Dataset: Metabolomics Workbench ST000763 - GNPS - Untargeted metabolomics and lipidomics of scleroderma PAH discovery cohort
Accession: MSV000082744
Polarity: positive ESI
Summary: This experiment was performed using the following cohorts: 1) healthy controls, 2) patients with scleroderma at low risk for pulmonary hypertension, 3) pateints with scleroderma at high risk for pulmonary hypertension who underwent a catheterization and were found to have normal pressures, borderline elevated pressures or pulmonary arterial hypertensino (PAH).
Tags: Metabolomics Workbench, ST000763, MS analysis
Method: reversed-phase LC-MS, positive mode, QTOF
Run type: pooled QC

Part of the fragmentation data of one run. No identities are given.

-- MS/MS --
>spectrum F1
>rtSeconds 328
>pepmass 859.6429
m/z (Th)	intensity
413.266	1.000
469.364	0.182
859.639	0.488

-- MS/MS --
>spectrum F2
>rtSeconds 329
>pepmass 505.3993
m/z (Th)	intensity
59.063	0.500
165.091	0.076
219.183	0.099
371.327	0.047
392.294	0.084
470.371	0.040
487.417	0.020
505.402	1.000

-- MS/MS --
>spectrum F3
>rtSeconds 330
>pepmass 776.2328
m/z (Th)	intensity
223.063	0.085
267.000	0.069
281.052	0.213
297.083	0.093
341.019	0.187
355.071	0.492
371.103	0.547
429.090	0.287
445.122	0.315
503.108	0.233
519.139	0.083
717.445	0.067
741.196	0.246
776.232	1.000

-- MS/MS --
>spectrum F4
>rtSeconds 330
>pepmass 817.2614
m/z (Th)	intensity
59.063	0.096
184.074	0.062
219.175	0.050
730.540	0.615
800.523	0.034
817.259	1.000

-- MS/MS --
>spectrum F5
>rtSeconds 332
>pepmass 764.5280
m/z (Th)	intensity
184.072	0.038
413.268	0.018
575.503	0.403
579.536	0.015
581.455	0.064
616.177	0.030
617.180	0.178
623.494	0.017
705.443	0.048
731.545	0.013
747.520	0.069
752.518	0.068
764.525	1.000

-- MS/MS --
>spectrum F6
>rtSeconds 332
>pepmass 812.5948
m/z (Th)	intensity
184.073	0.148
625.521	0.035
626.523	0.040
627.526	0.173
693.458	0.031
752.519	0.138
754.534	1.000
794.595	0.051
812.591	0.448

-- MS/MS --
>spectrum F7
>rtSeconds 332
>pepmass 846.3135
m/z (Th)	intensity
88.112	0.456
219.167	0.158
220.179	0.352
616.186	0.162
752.533	0.163
754.546	0.195
786.472	0.449
786.550	0.200
787.461	0.200
787.506	0.233
788.555	0.582
790.479	0.750
802.544	0.302
846.317	1.000

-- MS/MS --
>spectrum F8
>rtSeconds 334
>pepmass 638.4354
m/z (Th)	intensity
88.113	0.256
335.178	0.019
453.120	0.027
509.184	0.105
565.246	0.082
621.309	0.532
638.432	1.000

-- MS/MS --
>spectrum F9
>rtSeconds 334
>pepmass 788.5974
m/z (Th)	intensity
184.073	0.161
730.534	1.000

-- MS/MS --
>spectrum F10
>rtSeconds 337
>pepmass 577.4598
m/z (Th)	intensity
59.064	1.000
413.250	0.605
542.467	0.346
559.455	0.704
559.507	0.176

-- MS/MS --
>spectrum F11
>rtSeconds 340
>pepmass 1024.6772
m/z (Th)	intensity
264.267	0.073
502.495	0.056
520.506	0.520
538.515	0.114
682.564	0.047
844.615	0.101
862.628	0.058
1006.658	0.702
1024.670	1.000

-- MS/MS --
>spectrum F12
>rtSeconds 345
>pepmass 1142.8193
m/z (Th)	intensity
184.073	0.176
666.479	0.131
703.580	0.917
704.576	0.088
725.560	1.000
726.568	0.130
743.476	0.069
778.549	0.067
780.517	0.050
780.567	0.394
781.553	0.078
802.537	0.641
1142.816	0.920

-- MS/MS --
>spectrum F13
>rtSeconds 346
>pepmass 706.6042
m/z (Th)	intensity
184.074	1.000
185.077	0.472
186.078	0.405
187.080	0.058
688.568	0.057

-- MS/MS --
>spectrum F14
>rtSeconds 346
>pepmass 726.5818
m/z (Th)	intensity
542.490	0.099
543.493	0.578
666.486	0.096
667.486	1.000

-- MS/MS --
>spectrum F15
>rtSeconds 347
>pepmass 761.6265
m/z (Th)	intensity
184.074	0.254
703.576	1.000
761.625	0.212

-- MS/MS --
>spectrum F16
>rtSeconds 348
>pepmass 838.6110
m/z (Th)	intensity
184.073	0.117
578.522	0.118
780.552	1.000
838.606	0.266

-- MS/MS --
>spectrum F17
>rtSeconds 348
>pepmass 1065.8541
m/z (Th)	intensity
184.074	0.123
666.484	0.099
703.575	1.000
704.576	0.041
725.558	0.569
1065.849	0.356

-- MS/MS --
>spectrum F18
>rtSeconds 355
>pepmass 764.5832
m/z (Th)	intensity
184.074	0.466
337.273	0.089
623.504	1.000
706.538	0.108

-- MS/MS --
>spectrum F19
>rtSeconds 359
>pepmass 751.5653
m/z (Th)	intensity
184.074	0.007
476.312	0.010
568.506	0.144
692.496	0.238
751.571	1.000

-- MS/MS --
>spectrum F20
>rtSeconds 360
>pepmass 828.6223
m/z (Th)	intensity
623.503	0.097
645.484	0.743
769.477	1.000
770.573	0.044

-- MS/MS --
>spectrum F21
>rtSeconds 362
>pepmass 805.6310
m/z (Th)	intensity
184.074	0.257
622.482	0.017
746.488	0.022
782.570	0.030
805.621	1.000

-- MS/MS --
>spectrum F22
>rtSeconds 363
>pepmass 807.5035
m/z (Th)	intensity
86.098	0.038
125.000	0.088
184.073	1.000
185.075	0.384
497.343	0.030
804.996	0.175

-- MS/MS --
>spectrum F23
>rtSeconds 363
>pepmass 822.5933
m/z (Th)	intensity
184.074	0.133
627.532	0.055
764.558	0.329
807.573	0.022
816.558	0.011
822.592	1.000

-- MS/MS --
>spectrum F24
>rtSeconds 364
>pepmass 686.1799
m/z (Th)	intensity
207.032	0.046
223.064	0.131
266.999	0.058
281.052	0.199
297.080	0.111
341.020	0.047
355.070	0.533
371.102	0.299
373.080	0.030
429.087	0.115
447.096	0.023
669.172	0.022
686.181	1.000

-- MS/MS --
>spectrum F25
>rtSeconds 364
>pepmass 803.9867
m/z (Th)	intensity
184.073	0.564
185.075	0.070
782.566	0.687
783.569	1.000
784.572	0.343

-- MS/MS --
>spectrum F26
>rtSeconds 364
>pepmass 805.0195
m/z (Th)	intensity
184.073	0.731
185.075	0.095
599.503	0.104
621.484	1.000
717.594	0.808
745.479	0.769
758.564	0.120
780.554	0.197
781.556	0.229
782.568	0.366
783.577	0.395
784.580	0.391
785.583	0.242
786.603	0.085

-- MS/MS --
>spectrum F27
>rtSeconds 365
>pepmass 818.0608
m/z (Th)	intensity
184.073	0.444
645.486	0.138
646.496	0.083
758.584	0.065
759.574	0.593
760.574	0.078
769.477	0.158
770.483	0.142
805.562	0.070
806.569	1.000
807.573	0.870
808.588	0.082
809.583	0.097
818.054	0.347

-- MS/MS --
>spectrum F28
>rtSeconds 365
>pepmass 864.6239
m/z (Th)	intensity
184.073	0.092
522.524	0.057
540.533	0.138
806.568	1.000
864.621	0.381

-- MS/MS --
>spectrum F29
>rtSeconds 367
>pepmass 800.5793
m/z (Th)	intensity
184.073	0.192
717.595	0.020
744.544	0.009
758.576	0.014
782.521	0.011
782.569	0.140
783.572	0.121
784.577	0.073
800.580	1.000

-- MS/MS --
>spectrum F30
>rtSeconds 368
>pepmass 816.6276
m/z (Th)	intensity
184.073	0.168
758.568	1.000
782.566	0.060
783.566	0.054

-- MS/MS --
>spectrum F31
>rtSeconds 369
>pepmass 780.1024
m/z (Th)	intensity
184.073	0.557
185.077	0.067
597.482	0.107
721.476	0.137
758.570	0.637
759.572	1.000
760.572	0.565

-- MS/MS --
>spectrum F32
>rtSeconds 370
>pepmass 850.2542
m/z (Th)	intensity
223.063	0.028
266.999	0.040
281.051	0.087
297.082	0.027
341.020	0.093
355.070	0.336
371.099	0.247
429.089	0.127
445.118	0.156
503.095	0.028
503.118	0.032
577.125	0.028
815.211	0.147
850.243	1.000

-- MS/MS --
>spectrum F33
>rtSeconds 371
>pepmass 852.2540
m/z (Th)	intensity
281.052	0.055
343.015	0.048
355.069	0.174
356.071	0.086
357.070	0.149
371.106	0.148
372.106	0.069
373.103	0.080
431.089	0.037
445.123	0.078
447.115	0.088
817.205	0.083
817.231	0.070
852.249	1.000

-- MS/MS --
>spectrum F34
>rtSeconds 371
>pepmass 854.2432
m/z (Th)	intensity
283.052	0.166
343.013	0.152
345.008	0.092
355.067	0.151
356.063	0.093
357.053	0.211
357.075	0.173
358.071	0.093
371.102	0.140
447.112	0.104
671.502	0.146
758.560	0.130
795.498	0.139
854.250	1.000

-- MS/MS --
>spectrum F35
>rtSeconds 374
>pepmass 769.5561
m/z (Th)	intensity
184.073	0.824
185.077	0.102
597.487	0.101
600.507	0.077
721.478	0.104
758.566	1.000
759.578	0.077
760.584	0.030

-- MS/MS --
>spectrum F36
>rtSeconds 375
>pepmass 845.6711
m/z (Th)	intensity
184.072	0.112
758.570	1.000
787.600	0.078
845.672	0.117

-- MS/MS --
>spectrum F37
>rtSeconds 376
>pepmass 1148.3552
m/z (Th)	intensity
184.074	0.244
692.544	0.434
692.572	0.328
693.572	0.608
732.545	0.258
746.571	0.461
747.565	0.361
758.537	0.414
758.573	1.000
780.534	0.338
785.586	0.432
806.562	0.333
807.570	0.250
1148.362	0.646

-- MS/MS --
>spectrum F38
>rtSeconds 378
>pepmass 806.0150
m/z (Th)	intensity
184.073	0.358
185.076	0.041
623.498	0.042
747.495	0.033
747.569	0.054
784.584	0.704
785.588	1.000
786.590	0.488

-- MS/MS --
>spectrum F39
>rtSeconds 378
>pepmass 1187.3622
m/z (Th)	intensity
184.073	0.064
623.513	0.032
746.570	0.053
747.494	0.062
747.577	0.040
758.577	0.033
782.562	0.060
784.580	0.734
785.584	0.122
806.561	1.000
807.558	0.082
808.586	0.139
809.585	0.063
1187.357	0.522

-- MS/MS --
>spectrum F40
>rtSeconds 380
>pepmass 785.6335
m/z (Th)	intensity
86.098	0.041
125.000	0.099
184.073	1.000
184.962	0.049
185.075	0.414
783.083	0.206

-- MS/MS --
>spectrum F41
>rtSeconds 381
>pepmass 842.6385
m/z (Th)	intensity
184.074	0.117
784.585	1.000
842.633	0.290

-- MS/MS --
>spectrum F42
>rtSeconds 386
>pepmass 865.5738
m/z (Th)	intensity
184.072	0.235
579.546	0.108
605.550	1.000
625.505	0.052
629.558	0.051
680.573	0.138
766.572	0.378
792.595	0.047
805.453	0.060
805.497	0.092
806.477	0.129
807.559	0.052
808.574	0.056
809.592	0.914

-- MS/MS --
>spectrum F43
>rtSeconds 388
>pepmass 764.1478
m/z (Th)	intensity
579.534	1.000
623.506	0.036
705.482	0.174

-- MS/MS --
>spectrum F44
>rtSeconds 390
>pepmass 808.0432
m/z (Th)	intensity
125.001	0.033
184.074	1.000
624.507	0.062
734.577	0.031
748.485	0.038
748.505	0.033
782.574	0.042

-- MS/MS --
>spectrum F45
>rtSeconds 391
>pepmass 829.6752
m/z (Th)	intensity
184.073	0.216
601.519	0.021
742.571	0.522
771.593	0.138
829.672	1.000

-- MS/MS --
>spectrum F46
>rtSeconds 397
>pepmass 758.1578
m/z (Th)	intensity
184.073	1.000
185.076	0.043

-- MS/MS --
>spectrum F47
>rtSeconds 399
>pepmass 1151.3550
m/z (Th)	intensity
184.073	0.083
723.493	0.093
748.581	0.044
760.584	0.955
761.590	0.053
782.565	1.000
783.571	0.048
1151.365	0.470

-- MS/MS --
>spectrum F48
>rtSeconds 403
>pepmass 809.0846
m/z (Th)	intensity
146.980	0.128
184.073	1.000
185.076	0.138
603.539	0.141
625.517	0.690
626.522	0.133
749.510	0.798
750.505	0.344
786.598	0.456
787.604	0.499
788.606	0.663
789.606	0.419
790.609	0.107
809.074	0.193

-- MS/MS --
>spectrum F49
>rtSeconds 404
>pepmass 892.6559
m/z (Th)	intensity
184.073	0.110
568.561	0.031
810.613	0.074
832.543	0.050
834.602	1.000
874.637	0.051
874.668	0.038
892.650	0.492

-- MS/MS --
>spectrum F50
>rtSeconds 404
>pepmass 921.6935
m/z (Th)	intensity
184.074	0.177
810.617	0.048
811.577	0.048
811.611	0.072
820.597	0.096
834.596	1.000
863.642	0.148
886.261	0.075
904.596	0.051

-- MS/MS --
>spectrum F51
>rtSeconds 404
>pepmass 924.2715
m/z (Th)	intensity
223.063	0.025
267.002	0.025
281.052	0.057
297.082	0.016
341.020	0.073
355.070	0.246
371.102	0.241
429.090	0.227
445.122	0.151
503.109	0.036
519.141	0.027
577.134	0.017
889.237	0.151
924.270	1.000

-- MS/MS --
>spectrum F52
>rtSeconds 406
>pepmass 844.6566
m/z (Th)	intensity
184.073	0.118
786.600	1.000

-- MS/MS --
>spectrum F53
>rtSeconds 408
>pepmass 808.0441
m/z (Th)	intensity
184.073	0.419
185.076	0.047
749.512	0.030
786.601	0.734
787.602	1.000
788.605	0.454

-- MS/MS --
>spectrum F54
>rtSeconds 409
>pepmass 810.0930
m/z (Th)	intensity
184.073	1.000
626.518	0.032
750.513	0.041
786.598	0.047
787.604	0.036
808.580	0.049

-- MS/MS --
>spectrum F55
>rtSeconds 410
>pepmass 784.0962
m/z (Th)	intensity
184.073	1.000
185.076	0.081

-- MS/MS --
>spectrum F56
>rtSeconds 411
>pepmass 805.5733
m/z (Th)	intensity
184.072	0.402
185.076	0.109
186.077	0.033
502.327	0.100
506.351	0.043
506.370	0.038
620.567	0.056
622.527	0.038
663.442	0.042
718.574	0.116
746.514	0.116
746.544	0.081
787.639	0.044
805.568	1.000

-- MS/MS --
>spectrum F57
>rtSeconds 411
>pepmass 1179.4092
m/z (Th)	intensity
184.073	0.117
744.607	0.034
760.591	0.078
775.601	0.045
786.604	1.000
787.606	0.064
794.607	0.047
808.593	0.039
836.622	0.059
858.590	0.039

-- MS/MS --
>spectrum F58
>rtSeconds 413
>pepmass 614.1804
m/z (Th)	intensity
252.986	0.021
281.014	0.083
295.027	0.036
309.045	0.015
369.354	0.083
535.271	0.016
549.340	0.036
555.162	0.063
555.185	0.036
563.324	0.020
563.343	0.093
579.371	0.107
597.380	0.048
614.180	1.000

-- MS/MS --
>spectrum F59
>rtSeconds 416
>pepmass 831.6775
m/z (Th)	intensity
184.073	0.136
185.077	0.024
528.344	0.018
603.534	0.184
648.560	0.018
744.582	0.562
772.568	0.038
831.674	1.000

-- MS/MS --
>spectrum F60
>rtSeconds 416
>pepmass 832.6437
m/z (Th)	intensity
184.073	0.196
528.344	0.034
604.538	0.183
649.518	0.173
744.582	0.040
745.582	0.454
773.510	0.179
774.599	1.000
